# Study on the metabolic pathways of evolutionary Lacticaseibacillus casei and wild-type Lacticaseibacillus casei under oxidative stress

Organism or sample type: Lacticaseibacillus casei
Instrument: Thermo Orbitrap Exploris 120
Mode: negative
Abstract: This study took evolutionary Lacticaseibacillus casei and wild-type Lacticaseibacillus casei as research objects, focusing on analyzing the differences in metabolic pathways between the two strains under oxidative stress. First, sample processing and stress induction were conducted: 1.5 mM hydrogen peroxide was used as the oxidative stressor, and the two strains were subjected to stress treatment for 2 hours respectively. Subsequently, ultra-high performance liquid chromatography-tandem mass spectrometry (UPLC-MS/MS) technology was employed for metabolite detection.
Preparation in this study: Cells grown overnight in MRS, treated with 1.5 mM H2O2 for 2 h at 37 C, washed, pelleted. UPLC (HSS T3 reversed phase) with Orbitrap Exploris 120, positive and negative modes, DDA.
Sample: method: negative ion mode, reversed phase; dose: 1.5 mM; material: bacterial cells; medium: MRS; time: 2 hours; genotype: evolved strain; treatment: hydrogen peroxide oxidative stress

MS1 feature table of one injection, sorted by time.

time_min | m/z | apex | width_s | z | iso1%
1.15 | 142.0511 | 5.9e5 | 3 | - | -
1.15 | 135.0324 | 5.5e5 | 2 | - | -
1.15 | 588.1395 | 4.8e5 | 1 | - | -
1.15 | 709.2530 | 4.4e5 | 2 | - | -
1.15 | 460.1500 | 4.3e5 | 3 | - | -
1.15 | 365.0402 | 1.9e6 | 2 | 1 | 18
1.15 | 633.1259 | 1.8e6 | 2 | 1 | 31
1.15 | 246.0620 | 1.7e6 | 3 | 1 | 15
1.15 | 257.0280 | 1.7e6 | 2 | - | -
1.15 | 571.1315 | 1.4e6 | 2 | 1 | 14
1.15 | 415.1474 | 1.3e6 | 2 | - | -
1.15 | 803.2353 | 1.2e6 | 2 | 1 | 29
1.15 | 273.0729 | 1.1e6 | 3 | - | -
1.15 | 586.2475 | 9.8e5 | 3 | 1 | 25
1.15 | 334.0813 | 6.0e5 | 2 | - | -
1.15 | 228.0515 | 4.9e5 | 3 | - | -
1.15 | 393.1882 | 4.6e5 | 5 | - | -
1.15 | 273.0019 | 4.5e5 | 2 | - | -
1.15 | 439.0204 | 4.1e5 | 1 | - | -
1.16 | 365.0520 | 2.6e6 | 2 | 1 | 13
1.16 | 357.1051 | 1.3e6 | 3 | 1 | 20
1.16 | 542.2222 | 1.1e6 | 5 | - | -
1.16 | 227.0674 | 1.1e6 | 3 | - | -
1.16 | 174.0772 | 9.3e5 | 3 | - | -
1.16 | 357.0688 | 7.4e5 | 2 | - | -
1.16 | 214.9962 | 6.1e5 | 3 | - | -
1.16 | 447.1370 | 6.0e5 | 3 | - | -
1.16 | 374.1203 | 5.4e5 | 2 | - | -
1.16 | 288.9652 | 5.0e5 | 2 | - | -
1.16 | 256.0940 | 2.8e6 | 3 | - | -
1.16 | 260.0235 | 1.0e6 | 3 | - | -
1.16 | 216.9442 | 7.5e5 | 3 | - | -
1.16 | 398.1321 | 7.1e5 | 2 | - | -
1.16 | 318.1672 | 7.0e5 | 3 | - | -
1.16 | 512.2114 | 6.8e5 | 2 | - | -
1.16 | 345.1779 | 2.0e6 | 2 | 1 | 19
1.16 | 467.1536 | 1.9e6 | 2 | - | -
1.16 | 317.0993 | 1.6e6 | 2 | 1 | 15
1.16 | 218.0670 | 1.5e6 | 4 | - | -
1.16 | 372.1046 | 1.0e6 | 2 | - | -
1.16 | 88.0404 | 9.1e5 | 3 | - | -
1.16 | 345.1414 | 6.4e5 | 7 | - | -
1.16 | 460.1689 | 4.6e5 | 3 | - | -
1.16 | 499.1797 | 4.3e5 | 1 | - | -
1.16 | 335.0921 | 4.2e5 | 3 | - | -
1.17 | 235.0725 | 3.6e6 | 2 | 1 | 12
1.17 | 560.2205 | 3.0e6 | 3 | 1 | 27
1.17 | 315.1675 | 1.1e6 | 3 | - | -
1.17 | 376.0665 | 1.1e6 | 4 | - | -
1.17 | 297.0495 | 6.9e5 | 2 | - | -
1.17 | 178.0439 | 4.5e5 | 4 | - | -
1.17 | 283.0690 | 4.3e5 | 2 | - | -
1.17 | 213.0882 | 9.3e5 | 2 | - | -
1.17 | 537.2781 | 5.4e5 | 2 | - | -
1.18 | 390.1061 | 1.9e6 | 4 | 1 | 17
1.18 | 89.0208 | 9.6e5 | 5 | - | -
1.18 | 103.0401 | 9.1e5 | 3 | - | -
1.18 | 453.2104 | 8.9e5 | 3 | 1 | 23
1.18 | 538.2614 | 8.1e5 | 2 | 1 | 26
1.18 | 524.2472 | 7.7e5 | 2 | - | -
1.18 | 298.1522 | 7.0e5 | 2 | - | -
1.18 | 403.1294 | 6.9e5 | 3 | - | -
1.18 | 601.2106 | 6.3e5 | 3 | - | -
1.18 | 958.3763 | 5.8e5 | 4 | - | -
1.18 | 252.1466 | 1.6e6 | 3 | - | -
1.18 | 780.2846 | 1.1e6 | 3 | 1 | 29
1.18 | 594.2994 | 5.4e5 | 2 | - | -
1.18 | 607.2695 | 5.4e5 | 2 | - | -
1.18 | 430.1943 | 5.0e5 | 3 | - | -
1.18 | 639.2051 | 4.7e5 | 3 | - | -
1.19 | 472.2039 | 2.2e6 | 3 | 1 | 20
1.19 | 399.1524 | 7.2e5 | 2 | - | -
1.19 | 530.2358 | 6.7e5 | 2 | 1 | 31
1.19 | 315.2040 | 6.1e5 | 3 | - | -
1.19 | 460.2050 | 4.9e5 | 4 | - | -
1.19 | 551.2938 | 4.2e5 | 2 | - | -
1.19 | 270.1097 | 4.2e5 | 3 | - | -
1.19 | 237.0881 | 3.3e6 | 3 | 1 | 12
1.19 | 330.1138 | 2.1e6 | 3 | 1 | 16
1.19 | 244.1192 | 1.8e6 | 3 | 1 | 17
1.19 | 298.0698 | 1.5e6 | 3 | - | -
1.19 | 288.1566 | 1.2e6 | 3 | - | -
1.19 | 392.0649 | 1.1e6 | 3 | 1 | 19
1.19 | 329.1202 | 1.1e6 | 4 | - | -
1.19 | 379.1359 | 1.0e6 | 2 | - | -
1.19 | 421.1828 | 1.0e6 | 3 | - | -
1.19 | 232.1192 | 9.5e5 | 4 | - | -
1.19 | 286.1044 | 9.5e5 | 2 | - | -
1.19 | 191.0562 | 9.4e5 | 2 | - | -
1.19 | 274.1299 | 7.4e5 | 3 | - | -
1.19 | 407.1673 | 7.1e5 | 3 | - | -
1.19 | 214.1087 | 6.6e5 | 3 | - | -
1.19 | 216.0878 | 6.0e5 | 2 | - | -
1.19 | 362.1463 | 5.4e5 | 3 | - | -
1.19 | 262.1298 | 4.8e5 | 3 | - | -
1.20 | 258.1460 | 3.0e6 | 2 | 1 | 21
1.20 | 308.0989 | 1.7e6 | 3 | - | -
1.20 | 300.1202 | 1.6e6 | 2 | - | -
1.20 | 382.1356 | 1.4e6 | 4 | 1 | 18
1.20 | 190.0722 | 1.3e6 | 2 | - | -
1.20 | 360.1279 | 1.3e6 | 4 | - | -
1.20 | 330.1310 | 1.2e6 | 2 | - | -
1.20 | 552.2771 | 1.2e6 | 2 | 1 | 33
1.20 | 680.3490 | 1.1e6 | 3 | 1 | 38
1.20 | 288.1201 | 1.0e6 | 4 | - | -
1.20 | 355.1357 | 9.9e5 | 2 | - | -
1.20 | 200.0565 | 9.9e5 | 3 | - | -
1.20 | 160.0616 | 8.9e5 | 2 | - | -
1.20 | 228.0990 | 8.4e5 | 2 | - | -
1.20 | 526.2998 | 8.2e5 | 3 | 1 | 31
1.20 | 217.0466 | 7.9e5 | 2 | - | -
1.20 | 100.0040 | 7.1e5 | 6 | - | -
1.20 | 649.7438 | 5.9e5 | 3 | 2 | 70
1.20 | 686.2824 | 4.6e5 | 5 | - | -
1.20 | 303.0834 | 4.6e5 | 4 | - | -
1.20 | 172.0980 | 4.5e5 | 4 | - | -
1.20 | 195.0511 | 2.2e6 | 3 | - | -
1.20 | 361.1067 | 2.2e6 | 3 | 1 | 13
1.20 | 91.0037 | 1.6e6 | 47 | - | -
1.20 | 165.0405 | 1.1e6 | 3 | - | -
1.20 | 245.0781 | 9.1e5 | 3 | - | -
1.20 | 616.2459 | 7.6e5 | 3 | 1 | 38
1.20 | 277.0330 | 7.4e5 | 13 | - | -
1.20 | 188.0566 | 7.3e5 | 4 | - | -
1.20 | 391.1655 | 7.0e5 | 3 | 1 | 36
1.20 | 384.1888 | 6.1e5 | 2 | - | -
1.20 | 316.1152 | 5.6e5 | 3 | - | -
1.20 | 207.0149 | 5.3e5 | 4 | - | -
1.20 | 384.1527 | 4.7e5 | 2 | - | -
1.21 | 454.1930 | 1.6e6 | 4 | 1 | 22
1.21 | 284.0255 | 1.0e6 | 3 | - | -
1.21 | 437.1782 | 8.0e5 | 2 | - | -
1.21 | 598.2460 | 7.5e5 | 3 | - | -
1.21 | 289.0677 | 7.3e5 | 2 | - | -
1.21 | 279.0390 | 6.4e5 | 3 | - | -
1.21 | 471.2211 | 6.0e5 | 3 | - | -
1.21 | 197.0567 | 4.7e5 | 3 | - | -
1.21 | 346.1255 | 4.4e5 | 4 | - | -
1.21 | 387.1146 | 4.2e5 | 6 | - | -
1.21 | 144.0303 | 2.7e6 | 3 | 1 | 7
1.21 | 358.1254 | 1.9e6 | 3 | 1 | 18
1.21 | 685.2794 | 1.3e6 | 5 | - | -
1.21 | 375.0258 | 9.8e5 | 4 | - | -
1.21 | 265.9888 | 8.6e5 | 3 | - | -
1.21 | 746.3587 | 7.2e5 | 3 | 1 | 44
1.21 | 324.0942 | 6.5e5 | 2 | - | -
1.21 | 310.1508 | 6.0e5 | 3 | - | -
1.21 | 406.1045 | 5.9e5 | 3 | - | -
1.21 | 477.1541 | 5.6e5 | 3 | - | -
1.21 | 712.2909 | 5.5e5 | 5 | - | -
1.21 | 714.3430 | 4.9e5 | 3 | - | -
1.21 | 306.1195 | 4.6e5 | 3 | - | -
1.21 | 404.1131 | 4.2e5 | 3 | - | -
1.22 | 113.0244 | 2.4e6 | 10 | 1 | 9
1.22 | 346.1618 | 1.5e6 | 3 | 1 | 18
1.22 | 491.1937 | 6.9e5 | 2 | - | -
1.22 | 298.0795 | 7.0e5 | 3 | - | -
1.23 | 543.2056 | 1.1e6 | 3 | 1 | 21
1.23 | 699.2958 | 7.7e5 | 5 | - | -
1.23 | 314.0995 | 6.2e5 | 7 | - | -
1.23 | 294.1204 | 5.9e5 | 3 | - | -
1.23 | 184.0252 | 4.5e5 | 3 | - | -
1.23 | 338.1835 | 4.2e5 | 3 | - | -
1.23 | 387.1884 | 1.6e6 | 3 | 1 | 22
1.23 | 414.1993 | 5.5e5 | 3 | - | -
1.24 | 485.2367 | 1.7e6 | 2 | 1 | 23
1.24 | 327.1310 | 1.1e6 | 4 | 1 | 15
1.24 | 299.1151 | 5.7e5 | 3 | - | -
1.24 | 99.0452 | 5.3e5 | 3 | - | -
1.24 | 304.1515 | 1.8e6 | 4 | 1 | 13
1.24 | 159.0411 | 5.1e5 | 3 | - | -
1.24 | 373.2093 | 4.6e5 | 2 | - | -
1.25 | 611.2435 | 6.8e5 | 4 | - | -
1.26 | 230.1147 | 1.9e6 | 3 | 1 | 12
1.26 | 213.0881 | 6.1e5 | 3 | - | -
1.26 | 129.0557 | 1.3e6 | 4 | - | -
1.26 | 201.0882 | 1.1e6 | 3 | 1 | 14
1.26 | 187.0725 | 4.4e5 | 3 | - | -
1.27 | 318.1308 | 8.8e5 | 3 | - | -
1.27 | 331.1624 | 8.8e5 | 7 | - | -
1.27 | 203.1038 | 7.8e5 | 3 | - | -
1.27 | 393.1879 | 6.6e5 | 4 | - | -
1.27 | 623.3275 | 5.8e5 | 4 | 1 | 26
1.27 | 289.9367 | 5.0e5 | 17 | - | -
1.28 | 228.0990 | 1.0e6 | 3 | - | -
1.28 | 268.0940 | 6.7e5 | 3 | - | -
1.28 | 415.1476 | 9.7e5 | 4 | 1 | 21
1.28 | 381.1888 | 8.2e5 | 4 | - | -
1.28 | 251.0785 | 8.1e5 | 3 | - | -
1.29 | 614.2627 | 4.2e5 | 4 | - | -
1.29 | 288.1566 | 1.3e6 | 3 | 1 | 17
1.30 | 345.1779 | 8.5e5 | 4 | 1 | 15
1.30 | 571.2373 | 3.0e6 | 5 | 1 | 27
1.30 | 144.0667 | 1.7e6 | 3 | - | -
1.30 | 210.0885 | 7.9e5 | 5 | - | -
1.30 | 346.1618 | 7.6e5 | 3 | - | -
1.30 | 343.2350 | 7.0e5 | 3 | 1 | 21
1.30 | 514.1792 | 6.2e5 | 6 | 1 | 27
1.31 | 613.2591 | 1.3e6 | 4 | - | -
1.31 | 260.1254 | 7.6e5 | 3 | - | -
